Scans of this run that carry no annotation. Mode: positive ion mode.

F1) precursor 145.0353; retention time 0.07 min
122.0192:999 84.9598:219 97.0076:105 121.9661:49 102.9701:43 120.9805:15 104.0087:15 116.9658:12

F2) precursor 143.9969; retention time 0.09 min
84.9598:999 122.0192:382 120.0236:332 102.9702:250 97.0075:134 120.9809:132 78.9970:16 56.9652:15 102.0128:12 71.9521:12 102.9481:12 138.9912:12 125.9638:11 143.9972:11 119.9508:10

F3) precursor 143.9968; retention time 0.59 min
84.9598:999 120.0236:507 122.0192:449 102.9703:250 97.0076:220 120.9807:113 78.9973:38 102.0131:33 121.9663:29 56.9652:22 143.9968:11 60.9869:11 121.0272:10

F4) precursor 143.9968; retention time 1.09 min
84.9598:999 122.0191:432 120.0235:405 102.9702:211 97.0075:152 120.9808:103 102.0128:35 56.9651:25 78.9973:15 121.9662:13

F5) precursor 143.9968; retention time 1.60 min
84.9598:999 122.0192:516 120.0236:462 102.9703:246 97.0076:181 120.9809:120 102.0131:30 121.9660:30 78.9972:30 56.9652:29 121.0271:14 71.9521:11

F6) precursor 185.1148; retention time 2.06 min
84.9598:999 185.1148:590 102.9703:260 162.0076:233 143.9970:217 163.1144:86 120.9644:78 95.0157:69 163.1854:60 66.9575:55 120.9801:55

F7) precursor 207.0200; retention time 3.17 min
115.9640:999 133.9745:398 184.0011:140 165.9910:71 156.9910:26 116.9720:22

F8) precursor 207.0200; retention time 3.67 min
115.9640:999 133.9746:361 184.0015:108 116.9724:56 165.9910:54 156.9908:33 102.9561:13

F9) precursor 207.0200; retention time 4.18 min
115.9640:999 133.9745:395 184.0017:102 116.9722:59 156.9904:53 165.9908:52 138.9794:14 84.9458:12

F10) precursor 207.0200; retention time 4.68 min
115.9639:999 133.9745:384 184.0013:133 165.9908:63 156.9899:51 116.9716:36

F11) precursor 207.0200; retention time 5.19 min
115.9640:999 133.9745:354 184.0015:104 165.9910:74 116.9719:59 156.9904:41 84.9458:12

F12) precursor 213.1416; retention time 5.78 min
149.9403:999 213.1415:542 131.9297:360 145.0427:218 129.0478:150 195.1306:113 90.9030:89 172.9564:75 197.1105:65 179.0998:62 167.9509:51 172.0871:42 148.9434:24 131.0271:17 83.0857:16 170.1895:15 147.0220:13 88.0759:12 173.0814:12 69.0701:11

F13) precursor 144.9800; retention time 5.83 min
121.9660:999 62.9294:230 103.9554:138 144.9820:31 122.9696:13 80.9394:10

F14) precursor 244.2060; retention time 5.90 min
244.2056:999 107.9666:117 226.2168:95 233.9000:51 163.0976:32 116.9720:30 170.1738:26 90.9763:25 94.0949:25 75.1024:25 89.0074:23

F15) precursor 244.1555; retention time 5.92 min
244.1564:999 116.9715:109 203.1301:97 226.2168:96 184.8886:91 89.8819:86 115.9643:77 124.0870:71 103.1084:64

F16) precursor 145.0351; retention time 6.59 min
122.0191:999 121.9661:172 97.0075:103 84.9597:100 62.9295:38 102.9704:22 145.0352:20 78.9971:18 104.0086:17 103.9556:15 123.0226:11

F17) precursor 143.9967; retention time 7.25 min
84.9597:999 122.0192:400 120.0235:371 102.9702:250 97.0076:154 120.9807:116 121.9662:31 78.9969:26 102.0131:26 143.9964:12 125.9642:11 102.9483:11

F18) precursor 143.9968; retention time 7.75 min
84.9597:999 122.0191:469 120.0235:434 102.9701:247 97.0076:180 120.9805:135 78.9971:34 121.9657:32 102.0129:29 71.9521:13 56.9652:13 121.0274:13 102.9484:12 143.9965:12 116.9663:11

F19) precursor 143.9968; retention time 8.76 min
84.9597:999 120.0235:443 122.0191:411 102.9702:240 97.0076:198 120.9806:126 78.9971:38 121.9662:28 102.0129:25 56.9652:15 138.9913:13 143.9971:11 71.9518:10

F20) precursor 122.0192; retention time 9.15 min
122.0192:999 97.0076:258 84.9598:102 100.0242:50 78.9971:32 99.0032:27 104.0084:23 116.9661:19 88.0230:19 120.0238:17 79.0546:14

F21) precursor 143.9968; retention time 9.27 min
84.9598:999 120.0235:478 122.0192:465 102.9702:224 97.0076:179 120.9809:125 102.0129:39 121.9661:26 56.9653:26 78.9972:23 121.0273:23 71.9522:11

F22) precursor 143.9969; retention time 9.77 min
84.9598:999 122.0192:624 120.0236:516 102.9702:246 97.0075:215 120.9806:114 121.9659:41 102.0130:20 78.9973:17 104.0089:14 71.9521:14 79.0182:10

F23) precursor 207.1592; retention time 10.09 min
84.9597:999 143.9966:384 102.9702:220 125.9858:130 120.9807:95 165.1130:86 149.0596:31 162.0072:29 124.0870:27 148.0859:22 83.0608:17

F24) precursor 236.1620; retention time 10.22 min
236.1615:999 153.1231:85 90.9768:80 127.9237:70 96.0574:70 175.0454:67

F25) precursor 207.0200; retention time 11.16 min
115.9639:999 133.9745:386 184.0012:131 165.9910:75 116.9716:54 156.9897:26

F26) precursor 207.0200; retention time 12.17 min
115.9639:999 133.9745:339 184.0015:100 116.9723:55 165.9911:54 156.9906:49 138.9796:21 142.9752:11

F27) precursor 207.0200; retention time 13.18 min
115.9640:999 133.9745:358 184.0013:127 165.9910:69 116.9722:47 156.9906:42

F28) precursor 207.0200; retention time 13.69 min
115.9640:999 133.9745:395 184.0012:125 165.1132:100 165.9908:71 116.9723:59 156.9907:33 148.0864:21 166.0973:18 124.0867:17 138.9802:15 83.0605:15 84.9455:13

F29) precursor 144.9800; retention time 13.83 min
121.9660:999 62.9294:216 103.9555:127 144.9820:31 122.9697:12

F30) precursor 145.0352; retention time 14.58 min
122.0192:999 121.9661:203 97.0076:105 84.9598:89 62.9294:45 102.9704:22 104.0083:21 145.0355:20 103.9557:18 78.9972:16

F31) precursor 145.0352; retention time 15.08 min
122.0192:999 84.9597:189 97.0075:112 102.9700:45 121.9659:43 78.9969:16 126.9552:14 120.9810:13 104.0085:13

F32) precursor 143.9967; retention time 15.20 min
84.9597:999 120.0235:363 122.0191:357 102.9701:220 97.0075:144 120.9806:104 102.9480:27 121.9661:25 56.9651:24 102.0129:14 78.9971:12 143.9964:11 84.9378:11

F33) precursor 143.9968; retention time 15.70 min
84.9597:999 120.0235:435 122.0191:421 102.9702:247 97.0075:158 120.9808:121 102.0129:30 78.9972:27 56.9652:25 121.9657:22 71.9521:22 98.0965:10

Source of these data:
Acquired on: Q Exactive
Run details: method: C18 positive mode Q Exactive; run type: blank
Dataset: ONR Primary - Human-Plasma
Keywords: GNPS, metabolomics, sleep, humans
MassIVE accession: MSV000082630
